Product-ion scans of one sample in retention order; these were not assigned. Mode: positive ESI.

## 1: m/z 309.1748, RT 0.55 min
      mass     Height
=====================
   129.026        130
   173.057        130
   181.050        906
   225.076        893
   231.066        449
   242.059        191
   260.069        265
   275.056        172
   275.092       1000
   276.096        152

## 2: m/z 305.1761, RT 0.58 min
      mass     Height
=====================
    95.075        232
   124.121        273
   136.073        270
   145.031        652
   159.116        261
   177.054       1000
   198.894        195
   215.867        211
   217.108        186
   226.894        209

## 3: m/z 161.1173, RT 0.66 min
      mass     Height
=====================
    91.054        141
   103.056         92
   115.052        274
   117.063        194
   127.058         85
   142.063        104
   143.073        604
   144.081       1000
   145.083        121
   155.062        163

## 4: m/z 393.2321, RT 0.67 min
      mass     Height
=====================
   109.025        174
   111.118        168
   144.992        180
   149.022        312
   153.018        421
   223.059       1000
   224.069        302
   335.142        178
   355.198        241
   355.939        196

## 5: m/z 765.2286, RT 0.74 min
      mass     Height
=====================
   317.082         43
   324.027         53
   325.033         79
   331.103         85
   463.139       1000
   464.148        252
   465.147         47
   677.971         47
   695.988         59
   739.958         49

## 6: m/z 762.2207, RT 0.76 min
      mass     Height
=====================
   303.050        127
   317.083        147
   331.104         74
   365.082         55
   463.143       1000
   464.154        166
   602.024         67
   602.056         54
   677.961         55
   695.973         63

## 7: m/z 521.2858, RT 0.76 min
      mass     Height
=====================
   145.028        254
   147.038        191
   160.055        159
   177.055       1000
   303.054        197

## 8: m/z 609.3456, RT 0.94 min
      mass     Height
=====================
    87.046         29
   148.085         26
   302.994         27
   303.052       1000
   304.057        155
   305.062         28
   308.023         25
   323.118         28

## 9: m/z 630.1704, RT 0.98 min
      mass     Height
=====================
   219.019        197
   303.052       1000
   304.054        164
   324.025        182
   325.033        146
   331.101        842
   377.014        214
   395.033        264
   419.030        151
   503.051        144

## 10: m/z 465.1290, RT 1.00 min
      mass     Height
=====================
    85.027         34
   147.046         34
   163.039         28
   286.050         26
   303.051       1000
   304.055        108
   305.061         41
   377.020         62
   395.028        108
   447.329         32

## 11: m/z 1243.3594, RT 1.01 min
      mass     Height
=====================
   303.051        130
   304.052         27
   633.143       1000
   634.148        267
   635.148         70

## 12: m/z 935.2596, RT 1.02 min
      mass     Height
=====================
   219.017         94
   303.051       1000
   304.053        127
   419.027         75
   503.049         79
   630.135         99
   630.638         69
   631.096        227
   649.105        489
   650.117        175

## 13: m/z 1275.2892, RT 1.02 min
      mass     Height
=====================
   303.046        175
   518.018        135
   519.022       1000
   520.027        219
   633.138        171
   658.003        872
   659.011        344
   660.015        170
   665.081        377
   666.081        112

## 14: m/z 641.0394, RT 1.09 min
      mass     Height
=====================
   331.953         63
   518.011         88
   540.003         63
   542.006         67
   582.027         73
   601.947         79
   602.023       1000
   603.032         86
   622.026         67
   637.974         83

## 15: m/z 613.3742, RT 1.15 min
      mass     Height
=====================
   303.051       1000
   304.058        211
   319.199         53
   374.007         59
   417.161         50

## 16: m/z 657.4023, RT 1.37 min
      mass     Height
=====================
   201.058       1000
   323.088        966
   337.213        652
   355.182        738
   423.163        822
   427.215        661
   602.041        848
   622.026        932
   623.498        754

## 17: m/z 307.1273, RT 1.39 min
      mass     Height
=====================
   118.067         50
   142.064         62
   170.067         53
   233.103         97
   261.101       1000
   262.107        167

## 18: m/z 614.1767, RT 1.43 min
      mass     Height
=====================
   185.023        118
   219.018        208
   287.055        827
   288.063        182
   303.054        151
   308.028        317
   309.040        264
   331.099       1000
   361.004        100
   379.034        258

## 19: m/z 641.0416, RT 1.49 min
      mass     Height
=====================
   204.975         82
   339.217        108
   393.968         66
   518.001        129
   539.018         76
   540.002         97
   582.008         96
   602.019       1000
   603.033        193
   622.027         71

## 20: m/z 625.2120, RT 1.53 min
      mass     Height
=====================
   393.970         36
   413.978         25
   455.989         28
   475.995         37
   477.991         64
   540.006        138
   541.010         40
   558.018         48
   622.029       1000
   623.032        326

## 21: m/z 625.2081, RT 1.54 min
      mass     Height
=====================
   393.971         40
   415.973         27
   455.988         31
   475.994         38
   477.990         63
   540.007        145
   541.009         40
   558.017         51
   622.029       1000
   623.033        346

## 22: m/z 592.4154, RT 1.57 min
      mass     Height
=====================
   145.103         52
   151.990         56
   251.182         95
   255.211         58
   287.056        150
   574.371       1000
   575.309         69
   575.379        234
   576.393        708
   577.388        171

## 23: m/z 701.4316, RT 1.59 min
      mass     Height
=====================
   339.217        157
   602.032        302
   622.032        201
   644.006       1000
   645.023        191

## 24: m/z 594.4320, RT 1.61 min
      mass     Height
=====================
   112.075        120
   253.194         30
   255.210         48
   574.372         95
   575.382         43
   576.283         28
   576.390       1000
   577.392        389
   578.394         77

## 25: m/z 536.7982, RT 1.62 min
      mass     Height
=====================
   112.075        275
   145.052         62
   161.130         50
   414.335        200
   479.142         65
   526.754         87
   527.764       1000
   528.263        471
   528.767        191
   529.268         52

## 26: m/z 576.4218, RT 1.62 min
      mass     Height
=====================
   112.074       1000
   255.213        433
   276.999        551
   329.207        238
   337.203        211
   339.217        229
   357.227        262
   397.194        224
   414.328        518
   574.379        278

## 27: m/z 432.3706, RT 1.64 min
      mass     Height
=====================
   112.076        163
   124.112         26
   147.118         33
   161.132         49
   253.196         38
   255.211         51
   273.226         64
   412.320         38
   414.337       1000
   415.341        273

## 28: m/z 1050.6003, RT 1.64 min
      mass     Height
=====================
   253.192         34
   430.326         26
   576.380         33
  1030.519         42
  1031.513         37
  1032.533       1000
  1033.540        575
  1034.538        197
  1035.555         28
  1048.528         32

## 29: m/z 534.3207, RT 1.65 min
      mass     Height
=====================
   112.075        185
   145.047         79
   161.133         47
   255.210         66
   414.337        296
   415.340         68
   479.137         62
   527.766       1000
   528.266        455
   528.768        157

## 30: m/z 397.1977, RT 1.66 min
      mass     Height
=====================
   115.959        119
   117.071        116
   118.063        162
   133.971         92
   144.079         92
   164.069         99
   190.087       1000
   339.224         94
   351.172        697
   352.172        186

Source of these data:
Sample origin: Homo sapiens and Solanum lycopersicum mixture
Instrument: maXis
Sample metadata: serum percent: 0; material: mixture of human serum (NIST SRM 1950), human fecal extracts and tomato seedling extract; extract: 70/30 methanol/water, SPE Oasis HLB
Project: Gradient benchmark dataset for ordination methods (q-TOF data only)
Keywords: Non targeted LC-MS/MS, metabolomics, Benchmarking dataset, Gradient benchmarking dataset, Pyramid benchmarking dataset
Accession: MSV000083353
